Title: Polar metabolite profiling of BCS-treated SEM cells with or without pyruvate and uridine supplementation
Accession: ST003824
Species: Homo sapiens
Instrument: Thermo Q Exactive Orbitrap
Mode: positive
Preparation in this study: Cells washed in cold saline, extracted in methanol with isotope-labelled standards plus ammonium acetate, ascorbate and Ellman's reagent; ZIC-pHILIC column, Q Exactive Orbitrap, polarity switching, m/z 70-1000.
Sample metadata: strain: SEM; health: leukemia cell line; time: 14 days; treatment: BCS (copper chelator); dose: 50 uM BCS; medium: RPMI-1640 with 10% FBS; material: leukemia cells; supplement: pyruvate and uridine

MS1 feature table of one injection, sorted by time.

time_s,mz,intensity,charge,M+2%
180,165.065,7.4e4,-,-
180,272.137,7.3e4,-,-
180,217.092,6.4e4,-,-
180,159.149,6.1e4,-,-
180,212.127,4.9e4,-,-
180,192.069,4.8e4,-,-
180,235.912,4.8e4,-,-
180,233.914,4.5e4,-,-
180,254.107,4.3e4,-,-
182,418.022,3.5e5,-,-
182,355.061,2.3e5,1,-
182,410.040,1.8e5,-,-
182,134.081,8.3e4,-,-
182,180.065,6.1e4,-,-
182,103.955,5.7e4,-,-
182,182.092,5.4e4,-,-
182,140.107,5.3e4,-,-
182,159.076,5.2e4,-,-
182,166.090,5.0e4,-,-
182,184.096,5.0e4,-,-
182,89.071,4.9e4,-,-
182,277.199,4.3e4,-,-
182,394.350,4.1e4,-,-
183,158.117,5.4e5,-,-
183,83.060,5.0e5,-,-
183,368.422,4.4e4,-,-
183,624.025,3.8e4,-,-
185,248.077,1.8e5,-,-
185,214.143,4.8e4,-,-
186,200.055,1.5e5,-,-
186,419.013,1.4e5,-,-
186,90.055,1.1e5,-,-
186,302.195,6.8e4,-,-
186,314.179,6.8e4,-,-
186,75.055,4.5e4,-,-
186,157.085,4.3e4,-,-
188,475.072,1.8e5,-,-
188,271.092,1.7e5,-,-
188,761.984,1.3e5,1,-
188,174.204,6.1e4,-,-
189,504.886,8.8e4,-,-
189,235.059,6.3e4,-,-
189,191.143,3.6e4,-,-
191,246.169,2.5e5,-,-
191,232.117,1.7e5,-,-
191,167.092,1.3e5,-,-
191,166.086,1.2e5,-,-
191,138.055,7.8e4,-,-
191,218.080,6.2e4,-,-
191,214.107,5.5e4,-,-
192,104.070,4.9e5,-,-
192,455.176,1.5e5,-,-
192,141.065,9.5e4,-,-
192,216.050,8.2e4,-,-
192,144.065,7.5e4,-,-
192,399.062,7.4e4,-,-
192,693.985,5.8e4,-,-
192,213.148,5.1e4,-,-
192,133.101,4.7e4,-,-
192,175.122,4.2e4,-,-
192,183.137,4.1e4,-,-
194,120.065,1.1e5,-,-
194,499.881,1.1e5,-,-
194,192.086,7.7e4,-,-
194,270.154,7.4e4,-,-
194,253.081,5.0e4,-,-
195,170.092,1.8e5,-,-
195,203.175,1.6e5,-,-
195,215.138,7.4e4,-,-
195,135.080,6.8e4,-,-
195,173.092,5.7e4,-,-
195,174.148,4.9e4,-,-
197,188.128,4.4e5,1,-
197,247.166,2.9e5,1,-
197,250.093,1.6e5,-,-
197,325.101,1.1e5,-,-
197,472.913,1.0e5,-,-
197,286.127,6.4e4,-,-
198,142.122,3.5e5,-,-
198,313.102,2.8e5,1,-
198,97.076,2.3e5,-,-
198,136.087,2.1e5,-,-
198,124.112,1.7e5,-,-
198,662.017,1.5e5,1,-
198,500.874,1.5e5,-,-
198,942.810,1.0e5,1,-
198,125.096,9.7e4,-,-
198,263.095,7.8e4,-,-
198,148.096,7.5e4,-,-
198,188.091,6.6e4,-,-
198,242.222,6.5e4,-,-
198,448.231,6.4e4,-,-
198,79.021,6.0e4,-,-
198,235.169,5.3e4,-,-
198,283.077,5.2e4,-,-
198,272.112,5.1e4,-,-
198,261.241,4.9e4,-,-
198,932.825,4.5e4,-,-
198,254.107,4.4e4,-,-
198,159.112,4.0e4,-,-
198,283.174,3.9e4,-,-
200,240.086,4.1e5,-,-
200,594.039,2.2e5,1,-
200,130.049,1.3e5,-,-
200,913.842,1.1e5,-,-
200,926.817,9.1e4,-,-
200,631.023,7.6e4,-,-
200,200.091,7.1e4,-,-
200,290.122,6.7e4,-,-
200,205.190,4.3e4,-,-
200,127.075,4.3e4,-,-
200,206.138,4.2e4,-,-
201,190.107,1.7e5,-,-
201,444.378,1.3e5,-,-
201,154.086,9.8e4,-,-
201,239.175,4.7e4,-,-
201,71.085,4.4e4,-,-
203,461.357,1.0e5,-,-
203,255.097,8.5e4,-,-
203,97.652,8.3e4,-,-
203,294.115,5.9e4,-,-
203,559.994,5.5e4,-,-
203,294.205,4.6e4,-,-
203,83.085,4.3e4,-,-
203,343.003,4.2e4,-,-
204,599.054,2.9e5,-,-
204,532.013,2.9e5,1,-
204,243.111,1.8e5,-,-
204,253.127,1.3e5,-,-
204,147.076,1.2e5,-,-
204,187.071,8.9e4,-,-
204,327.046,8.5e4,-,-
204,206.102,7.0e4,-,-
204,259.128,6.1e4,-,-
204,615.987,5.7e4,-,-
204,124.075,5.3e4,-,-
204,722.503,5.1e4,-,-
204,193.001,4.8e4,-,-
204,147.080,4.6e4,-,-
206,912.840,3.0e5,-,-
206,911.846,2.8e5,-,-
206,187.107,1.8e5,-,-
206,118.122,6.9e4,-,-
206,297.241,6.0e4,-,-
206,204.122,5.5e4,-,-
206,241.089,5.1e4,-,-
206,177.112,4.9e4,-,-
206,368.423,4.7e4,-,-
207,881.868,3.0e5,1,-
207,894.843,2.8e5,1,37
207,136.061,2.2e5,-,-
207,900.852,1.2e5,-,-
207,377.164,9.0e4,-,-
207,162.076,6.1e4,-,-
207,198.076,5.9e4,-,-
207,140.070,5.8e4,-,-
207,902.849,5.5e4,-,-
207,759.212,4.7e4,-,-
207,555.923,4.6e4,-,-
209,329.096,1.8e5,-,-
209,272.060,9.0e4,-,-
209,422.975,8.5e4,-,-
209,914.838,7.9e4,-,-
209,126.055,7.6e4,-,-
209,189.196,7.2e4,-,-
209,121.076,6.2e4,-,-
209,97.101,5.6e4,-,-
209,314.146,5.5e4,-,-
209,87.044,5.3e4,-,-
209,775.594,4.9e4,-,-
209,400.252,4.9e4,-,-
210,139.086,1.3e5,-,-
210,209.101,1.3e5,-,-
210,613.991,1.1e5,-,-
210,600.058,8.7e4,-,-
210,134.081,8.5e4,-,-
210,548.009,7.5e4,-,-
210,164.143,7.2e4,-,-
210,158.093,6.3e4,-,-
210,279.057,6.0e4,-,-
210,365.205,5.6e4,-,-
210,195.137,5.6e4,-,-
210,123.091,5.3e4,-,-
210,158.190,5.0e4,-,-
210,326.252,4.9e4,-,-
210,287.221,4.9e4,-,-
210,146.027,4.8e4,-,-
210,252.188,4.3e4,-,-
210,256.154,4.2e4,-,-
210,343.294,4.0e4,-,-
211,474.007,3.7e5,-,-
211,905.887,2.8e5,1,-
211,523.954,2.6e5,1,19
211,347.143,2.0e5,-,-
211,529.013,1.5e5,-,-
211,201.086,1.2e5,-,-
211,194.084,1.1e5,-,-
211,269.210,9.3e4,-,-
211,271.044,8.8e4,-,-
211,421.320,7.9e4,-,-
211,383.215,7.8e4,-,-
211,403.303,7.3e4,-,-
211,293.174,7.2e4,-,-
211,155.070,7.1e4,-,-
211,393.063,7.1e4,-,-
211,116.143,6.3e4,-,-
211,100.039,5.9e4,-,-
211,186.088,5.6e4,-,-
211,169.122,5.5e4,-,-
211,294.053,5.4e4,-,-
211,102.068,5.4e4,-,-
211,123.116,5.0e4,-,-
211,240.152,4.5e4,-,-
211,461.205,4.5e4,-,-
213,290.086,4.8e5,-,-
213,681.475,9.3e4,-,-
213,139.050,7.7e4,-,-
213,306.080,7.6e4,-,-
213,125.107,6.1e4,-,-
213,328.010,6.1e4,-,-
213,470.898,5.6e4,-,-
213,177.054,5.1e4,-,-
213,557.990,4.7e4,-,-
214,270.315,3.7e5,1,-
214,169.060,1.8e5,-,-
214,255.074,8.6e4,-,-
214,160.096,7.4e4,-,-
214,183.076,7.0e4,-,-
214,193.001,5.6e4,-,-
214,476.003,5.2e4,-,-
214,281.138,5.2e4,-,-
214,213.148,5.1e4,-,-
214,332.148,5.0e4,-,-
214,157.071,4.7e4,-,-
214,184.037,4.5e4,-,-
216,152.070,4.1e5,-,-
216,480.947,1.8e5,-,-
216,454.923,8.4e4,-,-
216,252.996,6.7e4,-,-
216,84.044,6.3e4,-,-
216,384.293,4.5e4,-,-
217,302.049,2.3e5,-,-
217,684.195,6.8e4,-,-
217,288.070,6.1e4,-,-
217,227.102,4.3e4,-,-
219,131.034,1.4e5,-,-
219,235.007,1.3e5,-,-
219,315.087,1.0e5,-,-
219,442.910,8.2e4,-,-
219,481.940,7.9e4,-,-
219,134.060,7.8e4,-,-
219,98.984,7.1e4,-,-
219,377.143,6.6e4,-,-
219,175.144,5.8e4,-,-
219,482.402,5.5e4,-,-
219,284.039,5.1e4,-,-
219,526.430,5.1e4,-,-
219,159.149,4.8e4,-,-
219,165.065,4.8e4,-,-
219,227.164,4.7e4,-,-
219,197.153,4.7e4,-,-
219,197.117,4.3e4,-,-
219,281.173,4.2e4,-,-
219,144.101,4.0e4,-,-
220,381.018,2.4e5,-,-
220,359.107,1.5e5,-,-
220,269.046,1.2e5,-,-
220,109.076,9.2e4,-,-
220,150.054,8.1e4,-,-
220,145.072,4.8e4,-,-
222,113.071,5.6e5,-,-
222,214.090,2.3e5,-,-
222,146.117,1.6e5,-,-
222,195.076,1.2e5,-,-
222,721.500,1.1e5,-,-
222,157.060,5.8e4,-,-
222,175.148,4.6e4,-,-
222,182.065,4.5e4,-,-
223,213.086,3.1e5,-,-
223,487.003,2.8e5,1,-
223,111.055,2.3e5,-,-
223,168.065,1.5e5,-,-
223,272.112,8.5e4,-,-
223,95.060,7.4e4,-,-
223,139.988,3.8e4,-,-
225,213.098,2.8e5,-,-
225,385.047,1.1e5,-,-
225,446.223,9.2e4,-,-
225,452.320,8.0e4,-,-
225,459.991,6.1e4,-,-
225,271.063,6.1e4,-,-
225,128.107,5.2e4,-,-
225,459.973,4.2e4,-,-
225,90.055,3.8e4,-,-
226,445.915,6.0e4,-,-
228,186.076,7.5e4,-,-
228,123.116,5.8e4,-,-
228,286.091,4.8e4,-,-
228,685.195,4.7e4,-,-
229,270.060,4.4e5,-,-
229,143.081,1.1e5,-,-
229,450.972,9.3e4,-,-
229,242.283,8.7e4,-,-
229,219.174,5.3e4,-,-
229,172.169,4.8e4,-,-
231,88.075,4.9e5,-,-
231,446.017,2.3e5,-,-
231,226.074,1.6e5,-,-
231,445.925,1.3e5,-,-
231,446.946,1.1e5,-,-
231,445.720,8.8e4,-,-
231,311.184,5.9e4,-,-
231,584.019,4.7e4,-,-
231,90.546,4.4e4,-,-
231,144.065,4.3e4,-,-
231,422.336,4.3e4,-,-
231,759.212,4.3e4,-,-
231,229.154,4.3e4,-,-
231,107.070,4.2e4,-,-
231,343.294,3.7e4,-,-
232,398.974,1.4e5,-,-
232,447.011,1.0e5,-,-
232,648.457,8.4e4,-,-
232,276.070,7.3e4,-,-
232,304.247,6.9e4,-,-
232,283.078,6.0e4,-,-
232,177.112,5.8e4,-,-
232,830.897,5.2e4,-,-
232,167.033,5.0e4,-,-
232,153.065,4.8e4,-,-
232,488.999,4.2e4,-,-
232,158.094,4.0e4,-,-
233,181.016,8.2e4,-,-
233,119.085,5.0e4,-,-
233,212.954,4.5e4,-,-
235,331.146,1.1e5,-,-
235,446.228,9.8e4,-,-
235,476.003,5.2e4,-,-
235,400.253,4.4e4,-,-
236,199.026,5.0e5,1,40
236,869.935,1.4e5,-,-
236,90.546,5.4e4,-,-
236,216.195,4.5e4,-,-
236,384.292,3.8e4,-,-
238,175.082,3.4e5,-,-
238,230.065,3.0e5,-,-
238,428.949,2.1e5,-,-
238,111.493,1.4e5,-,-
238,191.067,8.1e4,-,-
238,537.165,6.8e4,-,-
238,221.138,6.1e4,-,-
238,722.503,5.8e4,-,-
238,502.003,5.6e4,-,-
238,457.300,5.2e4,-,-
238,258.060,4.9e4,-,-
238,158.081,4.1e4,-,-
239,155.045,1.2e5,-,-
239,112.075,5.1e4,-,-
241,231.097,1.1e5,-,-
241,162.076,5.1e4,-,-
241,212.055,4.9e4,-,-
241,283.174,4.8e4,-,-
241,227.102,4.3e4,-,-
242,232.081,3.6e5,-,-
242,449.979,1.9e5,-,-
242,154.049,1.6e5,-,-
242,150.112,1.4e5,-,-
242,103.050,8.6e4,-,-
242,115.050,7.4e4,-,-
242,140.107,6.2e4,-,-
242,394.350,6.0e4,-,-
242,760.211,5.3e4,-,-
242,326.252,5.0e4,-,-
242,356.278,4.5e4,-,-
242,459.973,3.9e4,-,-
242,410.953,3.8e4,-,-
244,88.075,5.5e5,-,-
244,171.076,1.4e5,-,-
244,233.174,6.0e4,-,-
244,215.066,5.7e4,-,-
244,171.101,5.4e4,-,-
244,247.226,4.2e4,-,-
244,121.086,3.8e4,-,-
245,289.054,1.2e5,-,-
245,475.010,7.2e4,-,-
245,197.128,6.4e4,-,-
245,137.045,6.0e4,-,-
245,368.423,5.7e4,-,-
245,203.061,4.9e4,-,-
245,152.128,4.6e4,-,-
247,449.966,4.9e5,-,-
247,259.080,1.3e5,-,-
247,199.096,6.0e4,-,-
247,258.073,5.9e4,-,-
247,267.195,5.6e4,-,-
247,173.055,4.8e4,-,-
247,328.010,4.6e4,-,-
247,142.122,4.2e4,-,-
247,251.199,3.7e4,-,-
247,136.105,3.7e4,-,-
